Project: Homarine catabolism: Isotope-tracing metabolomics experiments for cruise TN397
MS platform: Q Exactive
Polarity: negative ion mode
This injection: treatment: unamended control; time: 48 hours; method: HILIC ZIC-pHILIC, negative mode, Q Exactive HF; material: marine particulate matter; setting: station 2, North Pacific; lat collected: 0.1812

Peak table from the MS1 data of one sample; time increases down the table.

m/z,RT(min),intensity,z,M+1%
63.991,0.08,1.8e5,-,-
164.046,0.09,6.5e5,-,-
100.003,0.09,6.4e5,-,-
175.062,0.09,5.5e5,-,-
166.061,0.09,5.3e5,-,-
94.004,0.09,5.2e5,-,-
100.039,0.09,5.2e5,-,-
110.024,0.09,5.1e5,-,-
67.029,0.09,5.1e5,-,-
127.050,0.09,5.0e5,-,-
138.030,0.09,4.9e5,-,-
84.019,0.09,4.9e5,-,-
150.030,0.09,4.5e5,-,-
146.035,0.09,4.5e5,-,-
120.019,0.09,4.5e5,-,-
161.046,0.09,4.3e5,-,-
126.030,0.09,4.2e5,-,-
133.040,0.09,3.9e5,-,-
98.035,0.09,3.9e5,-,-
87.019,0.09,3.9e5,-,-
149.046,0.09,3.8e5,-,-
101.035,0.09,3.7e5,-,-
160.051,0.09,3.7e5,-,-
129.030,0.09,3.6e5,-,-
101.023,0.09,3.4e5,-,-
115.014,0.09,3.4e5,-,-
96.056,0.09,3.1e5,-,-
112.998,0.09,3.0e5,-,-
126.019,0.09,3.0e5,-,-
151.050,0.09,3.0e5,-,-
112.039,0.09,3.0e5,-,-
102.019,0.09,3.0e5,-,-
88.003,0.09,2.8e5,-,-
135.030,0.09,2.8e5,-,-
135.055,0.09,2.6e5,-,-
128.034,0.09,2.5e5,-,-
179.057,0.09,2.4e5,-,-
112.003,0.09,2.3e5,-,-
187.062,0.09,2.2e5,-,-
173.046,0.09,2.2e5,-,-
132.019,0.09,2.1e5,-,-
154.061,0.09,2.1e5,-,-
104.024,0.09,2.0e5,-,-
79.029,0.09,2.0e5,-,-
151.062,0.09,1.8e5,-,-
89.023,0.09,1.7e5,-,-
88.987,0.09,1.6e5,-,-
115.050,0.09,1.6e5,-,-
115.003,0.09,1.6e5,-,-
112.051,0.09,1.4e5,-,-
94.040,0.09,1.4e5,-,-
112.014,0.09,1.3e5,-,-
124.039,0.09,9.9e4,-,-
141.066,0.09,8.0e4,-,-
176.057,0.09,6.2e4,-,-
150.066,0.11,5.2e5,-,-
162.066,0.11,4.2e5,-,-
116.024,0.11,4.0e5,-,-
89.013,0.11,3.0e5,-,-
189.078,0.11,2.9e5,-,-
191.057,0.11,2.8e5,-,-
137.046,0.11,2.8e5,-,-
116.034,0.11,2.4e5,-,-
205.073,0.11,2.2e5,-,-
96.019,0.11,1.9e5,-,-
158.035,0.11,1.5e5,-,-
180.077,0.11,1.4e5,-,-
159.030,0.11,1.4e5,-,-
202.073,0.11,1.4e5,-,-
188.057,0.11,1.3e5,-,-
100.998,0.11,1.3e5,-,-
201.078,0.11,1.1e5,-,-
108.044,0.11,1.0e5,-,-
61.001,0.13,2.8e5,-,-
98.966,0.14,4.0e5,-,-
209.949,0.14,3.9e5,-,-
117.018,0.14,2.4e5,-,-
135.944,0.16,6.1e5,-,-
91.021,0.16,3.4e5,-,-
61.998,0.16,1.0e5,-,-
110.071,0.16,7.5e4,-,-
61.010,0.17,6.4e4,-,-
116.927,0.19,5.0e5,-,-
134.071,0.19,1.8e5,-,-
109.051,0.19,1.1e5,-,-
61.027,0.19,9.8e4,-,-
211.912,0.19,5.6e4,-,-
177.078,0.20,2.7e5,-,-
198.078,0.20,2.0e5,-,-
121.059,0.20,8.6e4,-,-
68.024,0.20,7.2e4,-,-
146.054,0.20,7.0e4,-,-
105.982,0.20,5.5e4,-,-
249.178,0.20,5.1e4,-,-
144.056,0.22,2.3e5,-,-
169.051,0.22,8.9e4,-,-
117.091,0.22,8.3e4,-,-
218.104,0.22,5.1e4,-,-
61.004,0.25,8.5e4,-,-
184.062,0.27,1.5e5,-,-
143.035,0.27,1.0e5,-,-
155.035,0.27,8.2e4,-,-
210.078,0.27,7.8e4,-,-
237.089,0.27,6.3e4,-,-
200.057,0.27,6.0e4,-,-
214.079,0.28,6.2e4,-,-
135.067,0.31,2.5e5,-,-
165.077,0.31,1.6e5,-,-
94.040,0.31,1.4e5,-,-
216.089,0.31,1.2e5,-,-
117.045,0.31,9.2e4,-,-
96.969,0.33,5.3e5,-,-
228.089,0.33,7.6e4,-,-
176.082,0.33,6.8e4,-,-
248.766,0.36,5.4e4,-,-
96.056,0.37,4.4e5,-,-
95.060,0.37,1.4e5,-,-
213.089,0.37,1.2e5,-,-
185.083,0.37,1.2e5,-,-
115.029,0.37,1.0e5,-,-
174.067,0.37,9.6e4,-,-
119.035,0.37,9.1e4,-,-
204.089,0.37,9.0e4,-,-
147.030,0.37,7.6e4,-,-
201.089,0.37,7.3e4,-,-
178.073,0.37,7.1e4,-,-
146.046,0.37,7.1e4,-,-
135.038,0.37,6.5e4,-,-
211.073,0.37,6.0e4,-,-
229.084,0.37,5.9e4,-,-
170.047,0.37,5.1e4,-,-
108.056,0.39,3.2e5,-,-
123.067,0.39,2.0e5,-,-
213.074,0.39,1.1e5,-,-
214.080,0.39,1.1e5,-,-
203.093,0.39,9.3e4,-,-
139.062,0.39,7.2e4,-,-
137.071,0.39,5.6e4,-,-
122.054,0.39,5.0e4,-,-
61.004,0.42,7.9e4,-,-
61.001,0.44,2.5e5,-,-
61.036,0.44,1.1e5,-,-
61.037,0.44,9.6e4,-,-
336.328,0.44,8.1e4,-,-
157.011,0.44,6.4e4,-,-
171.138,0.44,6.3e4,-,-
122.035,0.45,4.8e5,-,-
117.020,0.45,1.1e5,-,-
80.024,0.45,9.7e4,-,-
84.044,0.45,8.8e4,-,-
134.059,0.45,7.5e4,-,-
178.062,0.45,6.0e4,-,-
230.105,0.45,5.9e4,-,-
119.048,0.45,5.3e4,-,-
150.030,0.45,5.0e4,-,-
80.011,0.51,5.4e4,-,-
239.140,0.56,7.9e4,-,-
95.975,0.56,7.4e4,-,-
176.082,0.56,6.7e4,-,-
248.766,0.56,6.5e4,-,-
201.089,0.56,6.2e4,-,-
211.912,0.56,5.4e4,-,-
61.027,0.57,1.0e5,-,-
114.935,0.60,8.0e4,-,-
211.073,0.63,5.9e4,-,-
249.177,0.63,5.4e4,-,-
61.969,0.63,5.3e4,-,-
213.074,0.65,1.2e5,-,-
105.045,0.69,6.3e5,-,-
184.062,0.69,1.1e5,-,-
61.027,0.69,8.9e4,-,-
116.034,0.71,5.2e4,-,-
76.987,0.72,6.2e5,-,-
61.003,0.72,1.8e5,-,-
61.037,0.75,6.1e4,-,-
81.045,0.77,6.3e5,-,-
124.051,0.77,4.5e5,-,-
158.046,0.77,1.4e5,-,-
80.024,0.77,8.1e4,-,-
147.030,0.77,7.9e4,-,-
196.062,0.77,7.9e4,-,-
125.071,0.77,7.2e4,-,-
99.055,0.77,5.9e4,-,-
213.089,0.78,8.3e4,-,-
204.089,0.78,7.9e4,-,-
191.057,0.78,5.7e4,-,-
93.020,0.78,5.0e4,-,-
61.036,0.80,1.1e5,-,-
336.328,0.81,9.1e4,-,-
61.004,0.81,6.2e4,-,-
126.030,0.81,5.5e4,-,-
311.169,0.81,5.1e4,-,-
110.071,0.83,7.4e4,-,-
176.057,0.83,6.5e4,-,-
100.003,0.83,6.4e4,-,-
169.051,0.83,6.3e4,-,-
237.089,0.83,5.7e4,-,-
235.121,0.84,9.5e4,-,-
61.115,0.86,2.5e5,-,-
61.027,0.86,1.3e5,-,-
101.034,0.86,7.2e4,-,-
215.009,0.86,5.2e4,-,-
129.030,0.86,5.0e4,-,-
213.074,0.92,8.2e4,-,-
116.933,0.94,5.5e4,-,-
117.019,0.95,9.9e4,-,-
248.766,0.95,8.4e4,-,-
201.089,0.95,5.2e4,-,-
68.024,0.95,5.2e4,-,-
124.051,0.97,4.1e5,-,-
105.982,0.97,5.1e4,-,-
214.081,0.98,1.0e5,-,-
149.082,0.98,8.2e4,-,-
249.177,0.98,6.5e4,-,-
107.060,0.98,5.5e4,-,-
178.062,1.01,5.8e4,-,-
222.970,1.03,5.2e4,-,-
228.070,1.06,5.4e4,-,-
61.036,1.07,1.1e5,-,-
238.128,1.07,6.7e4,-,-
243.100,1.09,6.0e4,-,-
213.073,1.10,1.0e5,-,-
61.002,1.12,2.0e5,-,-
61.004,1.18,7.8e4,-,-
158.071,1.20,1.0e5,-,-
297.153,1.20,6.9e4,-,-
115.050,1.20,6.7e4,-,-
170.996,1.20,6.0e4,-,-
237.089,1.20,5.1e4,-,-
87.044,1.21,4.4e5,-,-
124.051,1.23,5.5e5,-,-
125.035,1.23,2.0e5,-,-
112.051,1.23,1.5e5,-,-
265.148,1.23,1.2e5,-,-
119.035,1.23,1.1e5,-,-
123.019,1.23,1.1e5,-,-
137.046,1.23,1.1e5,-,-
94.003,1.23,1.1e5,-,-
150.030,1.23,9.4e4,-,-
147.030,1.23,9.3e4,-,-
178.062,1.23,8.4e4,-,-
123.030,1.23,7.4e4,-,-
126.030,1.23,7.0e4,-,-
201.089,1.23,6.9e4,-,-
129.030,1.23,5.8e4,-,-
298.943,1.24,6.0e5,-,-
194.061,1.24,7.3e4,-,-
383.280,1.24,5.7e4,-,-
76.987,1.26,5.8e5,-,-
351.045,1.26,1.9e5,-,-
229.196,1.26,1.1e5,-,-
426.968,1.26,9.7e4,-,-
365.060,1.26,8.8e4,-,-
401.028,1.26,6.7e4,-,-
155.035,1.27,8.5e4,-,-
295.228,1.27,5.9e4,-,-
337.015,1.27,5.1e4,-,-
275.202,1.29,5.4e5,1,20
343.228,1.29,3.3e5,1,33
365.270,1.29,1.6e5,-,-
301.048,1.29,1.6e5,-,-
257.212,1.29,1.2e5,-,-
208.059,1.29,1.1e5,-,-
248.080,1.29,9.2e4,-,-
311.223,1.29,7.9e4,-,-
211.912,1.29,6.1e4,-,-
311.169,1.29,5.6e4,-,-
191.057,1.29,5.1e4,-,-
359.223,1.30,5.6e5,1,30
249.186,1.30,4.7e5,1,17
293.212,1.30,2.7e5,-,-
331.192,1.30,2.2e5,-,-
315.197,1.30,1.9e5,-,-
315.064,1.30,1.8e5,-,-
325.202,1.30,1.7e5,-,-
338.242,1.30,1.2e5,-,-
329.176,1.30,1.1e5,-,-
253.217,1.30,1.1e5,-,-
287.032,1.30,9.7e4,-,-
353.010,1.30,7.7e4,-,-
134.894,1.30,6.3e4,-,-
223.170,1.32,4.5e5,1,17
221.154,1.32,3.3e5,1,18
213.186,1.32,2.3e5,-,-
309.171,1.32,1.3e5,-,-
239.129,1.32,1.2e5,-,-
287.165,1.32,1.1e5,-,-
231.139,1.32,8.2e4,-,-
295.192,1.32,7.2e4,-,-
269.212,1.33,5.1e5,1,18
293.176,1.33,4.4e5,1,24
205.123,1.33,4.3e5,-,-
335.223,1.33,2.2e5,-,-
265.181,1.33,1.9e5,-,-
237.035,1.33,1.7e5,-,-
313.181,1.33,1.6e5,-,-
207.051,1.33,9.6e4,-,-
299.202,1.33,7.3e4,-,-
207.139,1.33,7.3e4,-,-
357.207,1.33,7.0e4,-,-
251.051,1.33,6.4e4,-,-
297.244,1.33,5.9e4,-,-
195.051,1.35,2.3e5,-,-
119.060,1.35,2.1e5,-,-
197.154,1.35,2.0e5,-,-
219.139,1.35,1.6e5,-,-
213.089,1.35,1.4e5,-,-
191.093,1.35,1.4e5,-,-
297.171,1.35,1.1e5,-,-
273.003,1.35,1.1e5,-,-
142.040,1.35,1.1e5,-,-
169.051,1.35,1.0e5,-,-
201.078,1.35,9.8e4,-,-
164.046,1.35,9.4e4,-,-
188.057,1.35,8.9e4,-,-
203.093,1.35,7.8e4,-,-
332.195,1.35,6.7e4,-,-
196.062,1.35,6.5e4,-,-
134.054,1.35,5.7e4,-,-
224.094,1.35,5.3e4,-,-
337.239,1.36,5.5e5,-,-
185.154,1.36,4.3e5,-,-
194.043,1.36,3.6e5,2,20
267.197,1.36,2.7e5,-,-
215.165,1.36,2.4e5,-,-
195.139,1.36,2.2e5,-,-
271.228,1.36,8.8e4,-,-
206.559,1.36,8.3e4,-,-
255.197,1.36,7.9e4,-,-
315.160,1.36,7.9e4,-,-
261.149,1.36,7.0e4,-,-
263.165,1.38,6.3e5,1,19
355.249,1.38,3.2e5,1,33
307.192,1.38,3.2e5,1,20
193.123,1.38,2.6e5,-,-
353.234,1.38,2.2e5,-,-
243.196,1.38,1.7e5,-,-
375.218,1.38,1.4e5,1,33
191.107,1.38,1.4e5,-,-
241.181,1.38,1.1e5,-,-
283.192,1.38,1.0e5,-,-
401.088,1.38,9.7e4,-,-
345.171,1.38,9.6e4,-,-
203.013,1.38,8.7e4,-,-
237.150,1.38,8.5e4,-,-
391.213,1.38,8.3e4,-,-
319.228,1.38,6.6e4,-,-
162.982,1.39,5.6e5,-,-
377.233,1.39,4.9e5,1,22
305.176,1.39,2.3e5,-,-
118.991,1.39,2.2e5,-,-
187.133,1.39,1.7e5,-,-
259.191,1.39,1.3e5,-,-
311.187,1.39,1.1e5,-,-
179.071,1.39,1.1e5,-,-
114.935,1.39,9.7e4,-,-
255.160,1.39,8.9e4,-,-
249.150,1.39,8.1e4,-,-
277.145,1.39,6.8e4,-,-
91.039,1.39,6.0e4,-,-
299.165,1.39,5.8e4,-,-
239.165,1.39,5.3e4,-,-
309.207,1.41,4.2e5,1,17
347.186,1.41,1.7e5,-,-
169.123,1.41,1.4e5,-,-
214.610,1.41,1.2e5,-,-
365.197,1.41,1.2e5,-,-
279.160,1.41,1.1e5,-,-
285.207,1.41,9.6e4,-,-
431.233,1.41,7.7e4,-,-
229.181,1.41,6.3e4,-,-
180.045,1.41,5.0e4,-,-
167.107,1.42,3.6e5,1,10
349.202,1.42,3.5e5,1,28
327.218,1.42,1.7e5,-,-
213.149,1.42,1.5e5,-,-
211.133,1.42,9.5e4,-,-
148.952,1.42,9.2e4,-,-
363.181,1.42,7.1e4,-,-
321.171,1.42,6.9e4,-,-
165.091,1.44,2.6e5,-,-
189.618,1.44,2.0e5,-,-
173.118,1.44,1.7e5,-,-
221.082,1.44,7.0e4,-,-
257.155,1.44,5.0e4,-,-
351.218,1.46,5.8e5,1,23
199.133,1.46,1.1e5,-,-
155.107,1.46,7.9e4,-,-
288.998,1.46,7.3e4,-,-
155.035,1.46,7.1e4,-,-
101.035,1.46,6.6e4,-,-
313.145,1.47,1.1e5,-,-
185.118,1.47,9.4e4,-,-
311.140,1.47,7.3e4,-,-
199.073,1.47,6.8e4,-,-
228.089,1.47,6.3e4,-,-
319.140,1.49,3.3e5,-,-
177.091,1.49,1.2e5,-,-
163.076,1.49,1.1e5,-,-
283.155,1.49,7.1e4,-,-
